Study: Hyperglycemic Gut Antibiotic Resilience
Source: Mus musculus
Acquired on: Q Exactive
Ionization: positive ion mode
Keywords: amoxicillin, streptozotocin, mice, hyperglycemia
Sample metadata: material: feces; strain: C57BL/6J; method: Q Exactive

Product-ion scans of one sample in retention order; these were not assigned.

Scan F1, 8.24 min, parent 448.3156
# major [>15%]
67.0535 / 91.0531 / 93.0687 / 105.0687 / 121.0633 / 151.0735 / 430.3384
# minor [<15%]
69.0690 / 79.0532 / 81.0689 / 95.0843 / 103.0530 / 107.0840 / 109.0998 / 117.0682 / 119.0841 / 121.0996 / 123.0789 / 129.0683 / 131.0840 / 133.0993 / 138.0896 / 143.0837 / 145.0994 / 150.0658 / 152.0809 / 191.1040 / 412.3283

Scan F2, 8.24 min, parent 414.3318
# major [>15%]
67.0535 / 70.0643 / 71.0846 / 79.0531 / 81.0689 / 86.0954 / 88.1109 / 91.0531 / 93.0688 / 105.0686 / 107.0841 / 119.0840 / 129.0686 / 131.0840 / 143.0838 / 414.3345
# minor [<15%]
69.0690 / 90.0901 / 95.0842 / 116.0691 / 117.0686 / 121.0996 / 133.0994 / 145.0993 / 157.0993 / 171.1142 / 395.3226 / 396.3237

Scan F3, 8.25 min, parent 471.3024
# major [>15%]
70.0643 / 471.2996
# minor [<15%]
57.0330 / 57.0694 / 67.0533 / 69.0689 / 72.0800 / 81.0689 / 84.0794 / 91.0532 / 95.0843 / 98.9831 / 105.0687 / 107.0842 / 109.1001 / 116.0685 / 121.0996 / 142.8770 / 144.0787 / 269.2218 / 299.2543 / 340.4106 / 354.2747 / 439.3220 / 456.2685 / 468.0648

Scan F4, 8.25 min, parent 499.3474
# major [>15%]
70.0643 / 84.0797 / 129.1006
# minor [<15%]
67.0534 / 72.0799 / 79.0532 / 81.0689 / 86.0953 / 91.0530 / 93.0686 / 95.0843 / 98.9830 / 105.0686 / 117.0684 / 130.0846 / 131.0840 / 189.1210 / 499.3430

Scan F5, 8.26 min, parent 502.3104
# major [>15%]
91.0531 / 133.0995 / 149.0943 / 171.0994 / 189.1097
# minor [<15%]
55.0538 / 57.0330 / 57.0694 / 69.0326 / 69.0691 / 79.0533 / 81.0688 / 85.0273 / 85.0637 / 105.0688 / 109.0635 / 111.0792 / 127.0736 / 147.0786 / 153.0889 / 337.1966

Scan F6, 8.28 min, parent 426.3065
# major [>15%]
70.0643 / 151.0734
# minor [<15%]
67.0535 / 71.0675 / 79.0531 / 81.0689 / 91.0531 / 93.0687 / 95.0843 / 105.0686 / 107.0842 / 109.0996 / 116.0692 / 119.0840 / 121.0995 / 131.0838 / 133.0996 / 135.1151 / 145.0992 / 147.1148 / 150.0656 / 159.1150 / 189.0886 / 189.1613 / 191.1044 / 202.1689 / 308.2910 / 309.2939

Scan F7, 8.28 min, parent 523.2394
# major [>15%]
70.0643 / 86.0953 / 104.1057 / 124.9983 / 184.0710 / 523.2379
# minor [<15%]
55.0538 / 60.0802 / 67.0535 / 69.0691 / 71.0720 / 81.0689 / 87.0986 / 98.9829 / 105.1089 / 185.0746 / 504.3380 / 505.3407

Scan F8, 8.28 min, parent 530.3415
# major [>15%]
91.0531 / 133.0995 / 149.0942 / 189.1097
# minor [<15%]
55.0537 / 57.0330 / 57.0694 / 69.0326 / 69.0690 / 79.0532 / 81.0689 / 85.0273 / 85.0636 / 105.0685 / 109.0635 / 111.0791 / 127.0737 / 147.0785 / 153.0892 / 171.0992 / 337.1958 / 485.2823

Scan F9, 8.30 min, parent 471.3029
# major [>15%]
70.0642 / 471.3008
# minor [<15%]
57.0694 / 67.0535 / 69.0691 / 86.0954 / 107.0845 / 108.9123 / 299.2535 / 371.7839 / 456.2674

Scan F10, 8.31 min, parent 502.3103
# major [>15%]
91.0531 / 133.0995 / 149.0943 / 171.0993 / 189.1098
# minor [<15%]
55.0537 / 57.0329 / 57.0694 / 69.0326 / 69.0690 / 79.0533 / 81.0689 / 85.0273 / 85.0637 / 93.0687 / 105.0686 / 109.0636 / 111.0791 / 127.0737 / 147.0786 / 153.0891

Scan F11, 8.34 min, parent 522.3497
# major [>15%]
70.0643 / 86.0953 / 104.1057 / 124.9983 / 184.0711 / 522.3476
# minor [<15%]
55.0539 / 60.0802 / 69.0690 / 71.0720 / 95.0844 / 98.9827 / 504.3365

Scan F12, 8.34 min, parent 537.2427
# major [>15%]
70.0643 / 393.2018 / 405.2039 / 407.2174 / 419.2209 / 421.2328 / 422.2407 / 435.2549 / 436.2550 / 437.2640 / 449.2234 / 478.2309 / 509.2839 / 522.2551
# minor [<15%]
69.0690 / 86.0953 / 104.1055 / 120.0794 / 239.1500 / 392.1942 / 404.1934 / 406.2074 / 420.2233 / 477.2232 / 479.2369 / 494.2606 / 508.2397 / 521.2486

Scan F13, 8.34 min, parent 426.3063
# major [>15%]
70.0643 / 116.0691 / 151.0734
# minor [<15%]
67.0534 / 69.0691 / 71.0675 / 79.0532 / 81.0687 / 91.0529 / 93.0687 / 95.0843 / 105.0686 / 107.0842 / 109.0998 / 119.0841 / 121.0997 / 131.0838 / 133.0994 / 135.1150 / 145.0994 / 147.1151 / 150.0654 / 189.0882 / 189.1613 / 191.1043 / 308.2904 / 309.2946 / 426.3001

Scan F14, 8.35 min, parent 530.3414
# major [>15%]
91.0531 / 133.0995 / 149.0942 / 171.0993 / 189.1097
# minor [<15%]
55.0539 / 57.0330 / 57.0694 / 69.0327 / 69.0691 / 79.0532 / 81.0689 / 85.0273 / 85.0637 / 93.0686 / 105.0688 / 111.0790 / 127.0737 / 147.0787 / 153.0891 / 337.1961 / 485.2852

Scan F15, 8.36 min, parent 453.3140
# major [>15%]
115.0351 / 453.3124
# minor [<15%]
55.0539 / 67.0534 / 69.0690 / 70.0643 / 71.0675 / 72.0798 / 81.0689 / 84.0797 / 86.0589 / 86.0952 / 91.0531 / 93.0687 / 95.0842 / 98.9828 / 105.0688 / 107.0839 / 109.1000 / 119.0838 / 121.0996 / 155.0089 / 161.1303 / 162.0198 / 165.0886 / 189.1213 / 205.1201 / 361.2656

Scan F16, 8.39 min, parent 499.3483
# major [>15%]
70.0643 / 84.0797 / 129.1007
# minor [<15%]
55.0537 / 57.0694 / 67.0535 / 69.0691 / 71.0847 / 79.0533 / 81.0688 / 86.0954 / 88.0381 / 91.0530 / 93.0686 / 95.0845 / 98.9830 / 105.0686 / 117.0684 / 130.0847 / 155.0085 / 189.1214 / 218.1163 / 313.2682 / 314.2728 / 484.2980

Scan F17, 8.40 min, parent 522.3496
# major [>15%]
60.0802 / 70.0643 / 86.0953 / 104.1057 / 124.9983 / 184.0711 / 522.3480
# minor [<15%]
55.0537 / 69.0690 / 71.0720 / 81.0688 / 95.0843 / 504.3370

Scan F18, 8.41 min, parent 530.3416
# major [>15%]
91.0531 / 133.0996 / 149.0942 / 171.0996 / 189.1097
# minor [<15%]
55.0538 / 57.0330 / 57.0694 / 67.0534 / 69.0327 / 69.0691 / 79.0531 / 81.0689 / 85.0273 / 85.0637 / 86.0955 / 93.0687 / 105.0686 / 111.0792 / 127.0739 / 147.0783 / 153.0891 / 337.1959 / 485.2850

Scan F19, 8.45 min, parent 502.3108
# major [>15%]
91.0530 / 133.0995 / 149.0943 / 171.0993
# minor [<15%]
55.0538 / 57.0330 / 57.0694 / 67.0536 / 69.0326 / 69.0691 / 70.0643 / 79.0532 / 81.0689 / 83.0845 / 84.0796 / 85.0637 / 93.0688 / 105.0684 / 107.0841 / 109.0634 / 111.0791 / 127.0739 / 147.0785 / 153.0895 / 189.1093 / 285.2387 / 337.1969

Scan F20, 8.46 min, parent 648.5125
# major [>15%]
67.0535 / 69.0691 / 79.0533 / 81.0689 / 83.0846 / 85.0636 / 93.0687 / 95.0843 / 105.0685 / 107.0843 / 109.0998 / 119.0842 / 121.0994 / 123.1153 / 131.0841 / 135.1153 / 145.0992 / 147.1151 / 161.1303 / 261.2174 / 279.2281 / 281.2228 / 297.2390 / 299.2332
# minor [<15%]
133.0993 / 171.1145 / 173.1304 / 255.2074

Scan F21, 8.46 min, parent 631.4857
# major [>15%]
55.0538 / 67.0535 / 69.0691 / 79.0533 / 81.0688 / 83.0845 / 85.0637 / 91.0530 / 93.0687 / 95.0843 / 105.0686 / 107.0840 / 109.0998 / 119.0842 / 121.0997 / 123.1152 / 131.0839 / 135.1152 / 145.0994 / 147.1146 / 159.1148 / 161.1302 / 171.1146 / 261.2178 / 279.2283 / 281.2230 / 297.2384 / 299.2329

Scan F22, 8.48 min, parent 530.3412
# major [>15%]
70.0643 / 91.0530 / 133.0995 / 149.0943 / 171.0993 / 189.1094
# minor [<15%]
55.0538 / 57.0330 / 57.0695 / 67.0533 / 69.0329 / 69.0691 / 79.0531 / 81.0688 / 85.0272 / 85.0638 / 86.0954 / 93.0686 / 95.0844 / 105.0687 / 109.0635 / 111.0790 / 127.0737 / 147.0786 / 153.0891 / 337.1966 / 485.2853 / 530.3425

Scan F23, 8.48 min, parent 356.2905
# major [>15%]
55.0538 / 67.0535 / 72.0435 / 72.0799 / 79.0533 / 81.0689 / 91.0532 / 93.0687 / 95.0842 / 100.0744 / 105.0687 / 107.0844 / 114.0901 / 117.0689 / 119.0839 / 131.0839 / 145.0995 / 356.2902
# minor [<15%]
69.0691 / 98.0589 / 109.0997 / 121.0999 / 129.0679 / 133.0995 / 135.1152 / 143.0836 / 147.1150 / 159.1147

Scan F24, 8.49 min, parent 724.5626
# major [>15%]
67.0534 / 69.0690 / 79.0533 / 81.0688 / 83.0844 / 93.0689 / 95.0843 / 105.0687 / 107.0841 / 109.1000 / 119.0842 / 121.0996 / 135.1152 / 145.0995 / 147.1151 / 149.1306 / 161.1307 / 279.2282 / 297.2389 / 315.2474 / 333.2585 / 357.2735
# minor [<15%]
70.0643 / 91.0532 / 123.1151 / 299.2547 / 355.2590 / 358.2780

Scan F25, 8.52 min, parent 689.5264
# major [>15%]
55.0538 / 67.0535 / 79.0532 / 81.0689 / 83.0844 / 93.0688 / 95.0844 / 105.0687 / 107.0842 / 109.1000 / 119.0841 / 121.0998 / 123.1154 / 133.0999 / 135.1152 / 145.0997 / 147.1154 / 161.1308 / 279.2281 / 295.2223 / 297.2393 / 357.2737
# minor [<15%]
69.0691 / 85.0636 / 91.0532 / 149.1308 / 175.1463 / 243.2077

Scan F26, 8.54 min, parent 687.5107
# major [>15%]
55.0538 / 67.0534 / 69.0690 / 79.0533 / 81.0688 / 91.0531 / 93.0688 / 95.0844 / 105.0684 / 107.0842 / 109.0998 / 119.0839 / 121.0996 / 123.1151 / 133.0994 / 135.1151 / 145.0993 / 147.1149 / 159.1147 / 161.1308 / 215.1760 / 279.2285 / 295.2229 / 297.2399 / 309.2546 / 337.2472 / 355.2581 / 357.2747

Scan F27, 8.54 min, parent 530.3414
# major [>15%]
91.0531 / 133.0995 / 149.0943 / 171.0995 / 189.1097
# minor [<15%]
55.0538 / 57.0330 / 57.0694 / 69.0327 / 69.0690 / 70.0643 / 79.0532 / 81.0689 / 85.0638 / 93.0687 / 105.0684 / 109.0633 / 111.0791 / 127.0739 / 147.0785 / 153.0889 / 337.1957 / 485.2814

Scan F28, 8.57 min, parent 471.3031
# major [>15%]
70.0643 / 453.3457
# minor [<15%]
57.0694 / 81.0688 / 86.0952 / 118.0673 / 299.2539 / 308.2924 / 336.2847 / 471.3005

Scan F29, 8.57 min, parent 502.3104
# major [>15%]
91.0531 / 133.0996 / 149.0943 / 171.0995 / 189.1097
# minor [<15%]
55.0538 / 57.0331 / 57.0694 / 67.0534 / 69.0327 / 69.0691 / 79.0532 / 81.0689 / 85.0273 / 85.0637 / 93.0686 / 105.0686 / 109.0632 / 111.0792 / 127.0738 / 147.0785 / 153.0891

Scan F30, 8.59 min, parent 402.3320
# major [>15%]
121.0633 / 138.0896 / 402.3319
# minor [<15%]
69.0692 / 91.0531 / 93.0688 / 103.0528
